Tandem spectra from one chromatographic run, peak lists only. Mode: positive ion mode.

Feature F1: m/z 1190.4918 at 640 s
- 146.986 <14>
- 184.067 <16>
- 723.509 <17>
- 724.504 <20>
- 750.504 <10>
- 780.555 <10>
- 782.560 <100>
- 783.528 <17>
- 783.571 <41>
- 784.581 <10>
- 808.589 <61>
- 809.586 <26>
- 850.554 <19>
- 851.564 <17>

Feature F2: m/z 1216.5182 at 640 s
- 226.952 <10>
- 270.971 <10>
- 625.506 <10>
- 723.481 <15>
- 749.526 <14>
- 782.563 <34>
- 783.533 <15>
- 783.590 <12>
- 808.458 <10>
- 808.580 <100>
- 809.590 <35>
- 810.559 <17>
- 876.544 <12>
- 876.592 <12>

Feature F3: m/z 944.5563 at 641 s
- 146.982 <62>
- 164.994 <9>
- 226.950 <10>
- 603.538 <8>
- 625.507 <33>
- 626.515 <18>
- 749.407 <9>
- 749.512 <44>
- 750.511 <21>
- 751.521 <5>
- 808.584 <100>
- 809.479 <7>
- 809.587 <53>
- 810.579 <14>

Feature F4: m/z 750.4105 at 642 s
- 146.981 <6>
- 184.074 <29>
- 216.921 <6>
- 686.639 <8>
- 693.349 <7>
- 709.277 <14>
- 709.381 <100>
- 710.380 <40>
- 711.309 <16>
- 711.387 <58>
- 712.394 <10>
- 713.382 <6>
- 747.460 <6>
- 750.405 <5>

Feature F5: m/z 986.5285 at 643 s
- 146.980 <24>
- 226.950 <6>
- 577.509 <11>
- 599.489 <18>
- 600.503 <9>
- 723.487 <28>
- 724.501 <12>
- 780.560 <6>
- 781.549 <5>
- 782.393 <6>
- 782.565 <100>
- 783.435 <8>
- 783.568 <47>
- 784.580 <12>

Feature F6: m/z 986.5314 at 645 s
- 146.982 <19>
- 226.949 <10>
- 421.214 <6>
- 577.515 <10>
- 599.503 <16>
- 723.494 <23>
- 724.452 <6>
- 724.506 <10>
- 780.575 <6>
- 782.416 <7>
- 782.565 <100>
- 783.569 <40>
- 784.554 <11>
- 850.569 <7>

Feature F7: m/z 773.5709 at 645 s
- 146.984 <22>
- 158.965 <14>
- 184.073 <72>
- 185.079 <5>
- 196.079 <5>
- 226.954 <41>
- 362.907 <7>
- 430.898 <4>
- 703.540 <5>
- 705.455 <6>
- 705.570 <100>
- 706.575 <45>
- 707.594 <21>
- 771.488 <5>

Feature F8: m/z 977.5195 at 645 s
- 146.985 <17>
- 226.953 <100>
- 294.933 <27>
- 362.928 <9>
- 705.585 <9>
- 749.516 <8>
- 750.504 <8>
- 782.528 <12>
- 782.574 <26>
- 783.581 <10>
- 808.488 <8>
- 808.589 <16>
- 809.584 <15>
- 810.594 <10>

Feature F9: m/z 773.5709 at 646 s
- 146.985 <18>
- 164.998 <8>
- 184.072 <100>
- 185.062 <7>
- 226.948 <44>
- 227.954 <6>
- 362.931 <9>
- 599.507 <7>
- 705.468 <8>
- 705.569 <76>
- 706.523 <10>
- 706.578 <34>
- 707.564 <6>
- 770.525 <6>

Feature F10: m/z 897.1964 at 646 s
- 146.982 <34>
- 167.055 <9>
- 216.925 <12>
- 226.955 <28>
- 239.095 <13>
- 355.037 <10>
- 355.068 <12>
- 356.075 <9>
- 430.913 <13>
- 626.526 <10>
- 782.576 <23>
- 808.558 <11>
- 808.583 <12>
- 897.196 <100>

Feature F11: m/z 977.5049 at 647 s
- 146.982 <21>
- 158.961 <29>
- 226.951 <100>
- 294.940 <14>
- 362.924 <11>
- 599.488 <12>
- 723.496 <12>
- 749.469 <11>
- 749.524 <17>
- 782.568 <34>
- 783.531 <12>
- 783.568 <14>
- 808.567 <23>
- 809.582 <24>

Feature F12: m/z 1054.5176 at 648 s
- 146.980 <17>
- 599.491 <11>
- 723.487 <26>
- 724.506 <13>
- 749.499 <10>
- 782.384 <8>
- 782.569 <100>
- 783.456 <10>
- 783.573 <71>
- 784.530 <13>
- 784.583 <13>
- 808.556 <8>
- 808.583 <9>
- 809.580 <14>

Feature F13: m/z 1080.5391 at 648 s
- 226.952 <10>
- 421.228 <12>
- 430.915 <8>
- 625.506 <7>
- 749.518 <26>
- 750.511 <17>
- 782.532 <9>
- 782.574 <10>
- 783.560 <11>
- 808.576 <100>
- 809.584 <56>
- 810.581 <6>
- 876.551 <7>
- 876.589 <6>

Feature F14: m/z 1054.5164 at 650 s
- 226.951 <7>
- 723.496 <11>
- 780.553 <12>
- 782.418 <13>
- 782.483 <22>
- 782.568 <100>
- 783.573 <51>
- 784.571 <21>
- 808.580 <19>
- 809.586 <8>
- 850.554 <23>
- 851.565 <12>
- 876.574 <7>
- 918.536 <9>

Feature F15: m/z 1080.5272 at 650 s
- 146.984 <20>
- 226.945 <6>
- 226.956 <6>
- 362.931 <5>
- 421.230 <10>
- 625.511 <8>
- 749.511 <27>
- 750.504 <12>
- 782.567 <22>
- 783.593 <6>
- 808.584 <100>
- 809.590 <51>
- 810.577 <12>
- 876.561 <8>

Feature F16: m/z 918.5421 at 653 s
- 146.982 <59>
- 577.515 <17>
- 599.498 <36>
- 600.499 <11>
- 723.492 <38>
- 724.500 <24>
- 780.522 <10>
- 782.565 <100>
- 783.562 <39>
- 784.573 <15>
- 850.598 <8>
- 850.677 <22>
- 851.689 <11>
- 852.691 <6>

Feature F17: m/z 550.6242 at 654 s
- 240.256 <3>
- 298.321 <6>
- 298.362 <3>
- 421.226 <4>
- 550.626 <100>

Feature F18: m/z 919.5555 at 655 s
- 146.982 <80>
- 577.513 <16>
- 599.494 <47>
- 600.509 <19>
- 723.494 <44>
- 724.497 <24>
- 782.462 <14>
- 782.559 <100>
- 783.472 <10>
- 783.571 <54>
- 784.580 <14>
- 850.588 <8>
- 850.665 <25>
- 851.673 <19>

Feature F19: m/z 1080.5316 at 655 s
- 146.980 <15>
- 226.952 <13>
- 421.236 <20>
- 625.531 <15>
- 626.498 <9>
- 749.504 <24>
- 782.562 <20>
- 808.579 <100>
- 809.585 <43>
- 810.582 <15>
- 876.590 <9>
- 1077.226 <14>
- 1077.275 <16>
- 1078.268 <28>

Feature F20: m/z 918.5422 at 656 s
- 146.981 <75>
- 164.992 <10>
- 577.494 <11>
- 577.526 <9>
- 599.497 <40>
- 600.507 <17>
- 723.490 <56>
- 724.493 <21>
- 782.415 <8>
- 782.569 <100>
- 783.567 <48>
- 784.571 <11>
- 850.673 <41>
- 851.688 <18>

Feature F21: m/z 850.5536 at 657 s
- 146.981 <100>
- 467.257 <6>
- 577.516 <25>
- 578.515 <12>
- 599.503 <61>
- 600.506 <18>
- 601.503 <5>
- 723.489 <50>
- 724.490 <25>
- 725.494 <6>
- 782.411 <7>
- 782.567 <96>
- 783.574 <47>
- 784.576 <15>

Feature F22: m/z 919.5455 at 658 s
- 146.983 <66>
- 226.952 <13>
- 577.522 <18>
- 599.494 <29>
- 600.508 <11>
- 723.490 <42>
- 724.504 <21>
- 725.483 <9>
- 782.569 <100>
- 783.451 <8>
- 783.569 <47>
- 784.581 <11>
- 850.665 <19>
- 851.670 <18>

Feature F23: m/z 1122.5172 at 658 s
- 146.983 <13>
- 421.233 <10>
- 723.499 <15>
- 780.560 <10>
- 782.568 <100>
- 783.526 <21>
- 783.574 <63>
- 784.532 <11>
- 784.572 <24>
- 808.553 <23>
- 850.578 <20>
- 850.686 <16>
- 851.554 <14>
- 851.676 <15>

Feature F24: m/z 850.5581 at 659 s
- 146.982 <98>
- 164.994 <6>
- 577.515 <34>
- 578.521 <14>
- 599.501 <54>
- 600.503 <23>
- 721.471 <7>
- 723.494 <50>
- 724.489 <28>
- 780.550 <6>
- 782.378 <11>
- 782.566 <100>
- 783.560 <33>
- 784.573 <15>

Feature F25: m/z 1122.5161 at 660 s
- 146.983 <19>
- 226.959 <9>
- 599.500 <6>
- 723.512 <11>
- 724.495 <7>
- 780.565 <11>
- 782.394 <6>
- 782.568 <100>
- 783.571 <41>
- 784.589 <8>
- 808.574 <15>
- 809.587 <15>
- 850.562 <12>
- 850.681 <10>

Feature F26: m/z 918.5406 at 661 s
- 146.982 <83>
- 164.995 <9>
- 226.949 <12>
- 577.515 <20>
- 599.500 <34>
- 600.498 <18>
- 723.491 <57>
- 724.494 <23>
- 782.391 <8>
- 782.562 <100>
- 783.566 <47>
- 784.567 <18>
- 850.669 <29>
- 851.669 <19>

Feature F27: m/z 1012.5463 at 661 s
- 146.981 <35>
- 226.952 <9>
- 603.534 <7>
- 625.506 <30>
- 749.501 <32>
- 750.501 <11>
- 751.507 <7>
- 782.564 <12>
- 808.419 <10>
- 808.580 <100>
- 809.449 <6>
- 809.575 <48>
- 810.589 <15>
- 876.570 <6>

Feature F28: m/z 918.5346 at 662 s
- 146.981 <100>
- 164.996 <8>
- 226.950 <8>
- 577.513 <21>
- 578.506 <10>
- 599.501 <27>
- 600.492 <18>
- 723.486 <43>
- 724.479 <18>
- 782.556 <85>
- 783.565 <55>
- 784.548 <9>
- 850.665 <29>
- 851.674 <19>

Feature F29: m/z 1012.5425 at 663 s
- 146.983 <25>
- 430.915 <6>
- 625.503 <22>
- 626.455 <7>
- 626.510 <11>
- 749.505 <28>
- 750.459 <8>
- 750.513 <15>
- 808.384 <6>
- 808.431 <7>
- 808.581 <100>
- 809.584 <64>
- 810.589 <13>
- 876.579 <9>

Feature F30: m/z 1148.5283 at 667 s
- 184.076 <11>
- 603.504 <6>
- 723.452 <6>
- 749.491 <9>
- 749.526 <16>
- 750.520 <13>
- 782.552 <9>
- 782.592 <20>
- 808.587 <100>
- 809.585 <47>
- 810.375 <6>
- 810.571 <14>
- 876.536 <14>
- 877.582 <16>

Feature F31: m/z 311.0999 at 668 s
- 259.072 <5>
- 264.049 <16>
- 279.029 <10>
- 279.073 <100>
- 280.072 <20>
- 311.098 <21>

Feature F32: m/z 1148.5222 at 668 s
- 105.060 <6>
- 161.010 <6>
- 226.945 <9>
- 749.440 <8>
- 749.509 <12>
- 782.558 <21>
- 783.545 <7>
- 783.588 <8>
- 808.579 <100>
- 809.505 <10>
- 809.579 <35>
- 810.592 <9>
- 876.558 <13>
- 877.568 <17>

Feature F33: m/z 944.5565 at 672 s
- 146.981 <78>
- 164.991 <7>
- 226.950 <8>
- 603.496 <10>
- 603.540 <18>
- 604.540 <7>
- 625.513 <42>
- 626.473 <10>
- 626.521 <19>
- 749.503 <38>
- 750.512 <29>
- 808.586 <100>
- 809.586 <42>
- 810.589 <13>

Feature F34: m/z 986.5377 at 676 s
- 146.981 <31>
- 226.943 <7>
- 577.504 <10>
- 599.429 <6>
- 599.500 <19>
- 723.496 <27>
- 724.496 <12>
- 779.554 <6>
- 780.548 <8>
- 782.572 <100>
- 783.574 <41>
- 784.576 <19>
- 850.556 <8>
- 851.682 <7>

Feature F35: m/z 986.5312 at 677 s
- 146.983 <28>
- 226.957 <6>
- 577.529 <9>
- 599.492 <12>
- 600.509 <6>
- 723.490 <32>
- 724.497 <14>
- 780.552 <7>
- 782.434 <7>
- 782.568 <100>
- 783.568 <46>
- 784.544 <12>
- 784.577 <11>
- 850.698 <5>

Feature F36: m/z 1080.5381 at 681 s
- 146.984 <13>
- 226.955 <6>
- 421.228 <7>
- 625.523 <12>
- 626.517 <6>
- 749.478 <14>
- 750.517 <13>
- 782.574 <8>
- 783.550 <8>
- 808.411 <7>
- 808.585 <100>
- 809.589 <46>
- 810.577 <20>
- 876.559 <9>

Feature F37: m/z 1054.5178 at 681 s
- 146.984 <20>
- 599.489 <15>
- 600.492 <11>
- 723.496 <20>
- 724.479 <15>
- 749.501 <10>
- 780.550 <7>
- 782.396 <9>
- 782.568 <100>
- 783.489 <20>
- 783.575 <48>
- 784.570 <18>
- 808.582 <16>
- 850.551 <7>

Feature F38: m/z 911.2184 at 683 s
- 225.046 <6>
- 239.096 <17>
- 240.095 <8>
- 299.062 <11>
- 300.057 <6>
- 355.069 <12>
- 356.074 <8>
- 357.071 <8>
- 359.026 <11>
- 360.025 <7>
- 429.082 <9>
- 430.087 <9>
- 431.086 <7>
- 911.218 <100>

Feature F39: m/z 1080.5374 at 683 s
- 146.984 <7>
- 226.959 <8>
- 421.224 <4>
- 603.527 <4>
- 625.502 <11>
- 626.513 <8>
- 749.509 <16>
- 750.494 <6>
- 782.565 <6>
- 808.586 <100>
- 809.588 <44>
- 810.588 <12>
- 876.578 <5>
- 877.583 <5>

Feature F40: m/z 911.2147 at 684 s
- 167.055 <5>
- 225.040 <4>
- 239.094 <9>
- 299.060 <7>
- 301.059 <4>
- 355.070 <9>
- 356.068 <5>
- 357.067 <5>
- 359.026 <8>
- 360.027 <4>
- 429.089 <5>
- 430.084 <4>
- 431.088 <4>
- 911.214 <100>

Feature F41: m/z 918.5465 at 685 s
- 146.981 <54>
- 577.519 <13>
- 578.522 <9>
- 599.495 <35>
- 600.481 <9>
- 723.497 <36>
- 724.459 <9>
- 724.502 <16>
- 782.568 <100>
- 783.570 <47>
- 784.553 <14>
- 914.212 <59>
- 915.217 <72>
- 916.211 <54>

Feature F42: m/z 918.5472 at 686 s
- 146.982 <55>
- 577.523 <14>
- 599.499 <31>
- 600.511 <13>
- 723.496 <44>
- 724.484 <14>
- 782.410 <8>
- 782.570 <100>
- 783.576 <40>
- 784.556 <12>
- 914.220 <56>
- 915.078 <15>
- 915.218 <83>
- 916.209 <59>

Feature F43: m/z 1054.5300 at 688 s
- 146.983 <24>
- 158.967 <8>
- 164.981 <7>
- 226.956 <12>
- 599.495 <26>
- 600.502 <7>
- 723.502 <32>
- 724.498 <14>
- 749.511 <7>
- 782.484 <20>
- 782.575 <100>
- 783.569 <55>
- 784.584 <9>
- 808.575 <12>

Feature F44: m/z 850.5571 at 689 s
- 146.982 <95>
- 577.460 <5>
- 577.517 <19>
- 578.525 <9>
- 597.462 <6>
- 599.498 <49>
- 600.507 <19>
- 723.501 <48>
- 724.498 <28>
- 725.507 <7>
- 782.401 <8>
- 782.569 <100>
- 783.569 <45>
- 784.578 <12>

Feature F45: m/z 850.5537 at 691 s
- 146.982 <80>
- 577.515 <21>
- 578.513 <7>
- 599.422 <7>
- 599.495 <50>
- 600.499 <27>
- 721.476 <7>
- 723.494 <58>
- 724.435 <10>
- 724.486 <16>
- 780.529 <7>
- 782.564 <100>
- 783.567 <46>
- 784.581 <10>

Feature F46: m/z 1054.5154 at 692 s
- 146.979 <18>
- 226.956 <18>
- 599.495 <12>
- 600.503 <10>
- 723.491 <28>
- 724.482 <21>
- 780.514 <12>
- 780.553 <10>
- 782.375 <9>
- 782.556 <100>
- 783.439 <10>
- 783.565 <79>
- 784.582 <18>
- 808.578 <13>

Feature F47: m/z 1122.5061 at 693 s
- 146.978 <13>
- 226.951 <8>
- 599.479 <10>
- 599.507 <8>
- 723.490 <15>
- 724.502 <10>
- 749.502 <13>
- 780.550 <10>
- 782.566 <100>
- 783.576 <38>
- 784.568 <8>
- 808.575 <26>
- 809.571 <10>
- 850.539 <12>

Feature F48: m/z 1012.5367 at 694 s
- 146.964 <5>
- 146.982 <17>
- 226.949 <5>
- 625.511 <20>
- 749.499 <17>
- 750.513 <19>
- 782.563 <5>
- 783.557 <5>
- 808.582 <100>
- 809.449 <6>
- 809.586 <52>
- 810.587 <11>
- 811.592 <6>
- 876.566 <8>

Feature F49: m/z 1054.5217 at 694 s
- 146.981 <17>
- 226.953 <13>
- 599.498 <11>
- 600.501 <6>
- 723.401 <6>
- 723.490 <21>
- 724.476 <10>
- 781.567 <7>
- 782.408 <7>
- 782.560 <100>
- 783.494 <12>
- 783.576 <39>
- 784.564 <14>
- 808.564 <13>

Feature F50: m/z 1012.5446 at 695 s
- 146.984 <26>
- 362.922 <6>
- 625.515 <17>
- 626.521 <8>
- 749.464 <16>
- 749.507 <36>
- 750.512 <15>
- 751.519 <6>
- 808.407 <7>
- 808.455 <10>
- 808.585 <100>
- 809.586 <62>
- 810.592 <13>
- 876.553 <8>

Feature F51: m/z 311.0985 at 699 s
- 259.071 <6>
- 264.047 <11>
- 279.073 <100>
- 280.076 <17>
- 311.098 <26>

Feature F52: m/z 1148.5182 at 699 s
- 146.983 <9>
- 184.056 <8>
- 226.957 <10>
- 498.912 <8>
- 749.519 <25>
- 750.518 <11>
- 782.559 <13>
- 783.544 <7>
- 808.585 <100>
- 809.593 <38>
- 810.577 <11>
- 876.465 <8>
- 876.577 <16>
- 877.589 <8>

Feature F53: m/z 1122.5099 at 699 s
- 146.985 <18>
- 226.957 <9>
- 577.512 <8>
- 723.446 <10>
- 723.518 <10>
- 780.549 <15>
- 782.567 <100>
- 783.578 <42>
- 784.576 <15>
- 808.578 <24>
- 809.526 <8>
- 809.575 <9>
- 809.619 <12>
- 850.556 <16>

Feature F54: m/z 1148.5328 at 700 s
- 184.072 <9>
- 362.914 <6>
- 430.903 <7>
- 749.520 <15>
- 750.485 <9>
- 782.504 <6>
- 782.555 <9>
- 808.397 <8>
- 808.584 <100>
- 809.588 <40>
- 810.605 <18>
- 876.540 <6>
- 876.582 <14>
- 877.577 <11>

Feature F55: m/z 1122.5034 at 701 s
- 146.978 <23>
- 226.955 <23>
- 723.479 <19>
- 724.481 <8>
- 749.512 <16>
- 780.550 <13>
- 782.566 <100>
- 783.572 <47>
- 784.549 <13>
- 784.587 <14>
- 808.530 <9>
- 808.582 <26>
- 809.601 <10>
- 850.557 <13>

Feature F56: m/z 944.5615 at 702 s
- 146.982 <53>
- 239.093 <12>
- 355.067 <15>
- 359.029 <18>
- 429.083 <10>
- 603.543 <13>
- 604.537 <14>
- 625.519 <35>
- 626.516 <21>
- 749.509 <43>
- 750.516 <22>
- 808.580 <100>
- 809.588 <44>
- 810.595 <13>

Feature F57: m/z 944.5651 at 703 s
- 146.983 <61>
- 226.955 <7>
- 239.096 <14>
- 355.065 <10>
- 429.087 <9>
- 603.528 <16>
- 625.517 <42>
- 626.525 <18>
- 749.511 <36>
- 750.515 <20>
- 751.523 <8>
- 808.585 <100>
- 809.592 <45>
- 810.589 <14>

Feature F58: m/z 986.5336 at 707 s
- 146.983 <31>
- 226.952 <7>
- 577.508 <7>
- 599.492 <19>
- 600.521 <14>
- 723.397 <7>
- 723.492 <30>
- 724.503 <19>
- 780.553 <10>
- 782.569 <100>
- 783.465 <7>
- 783.572 <59>
- 784.575 <17>
- 850.562 <8>

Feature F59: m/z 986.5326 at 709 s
- 146.983 <35>
- 577.527 <10>
- 599.459 <9>
- 599.507 <18>
- 600.506 <7>
- 723.490 <38>
- 724.493 <14>
- 780.562 <7>
- 782.569 <100>
- 783.571 <63>
- 784.595 <11>
- 808.570 <7>
- 808.616 <7>
- 850.559 <6>

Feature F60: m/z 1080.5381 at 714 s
- 146.985 <24>
- 226.951 <11>
- 625.497 <14>
- 625.540 <7>
- 749.497 <21>
- 750.498 <8>
- 782.560 <11>
- 808.383 <7>
- 808.581 <100>
- 809.589 <65>
- 810.501 <7>
- 810.545 <11>
- 810.593 <15>
- 811.596 <7>

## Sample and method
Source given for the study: animalia
Mass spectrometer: maXis
Preparation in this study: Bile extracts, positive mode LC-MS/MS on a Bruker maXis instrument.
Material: bile
Method: positive mode LC-MS/MS, maXis
Data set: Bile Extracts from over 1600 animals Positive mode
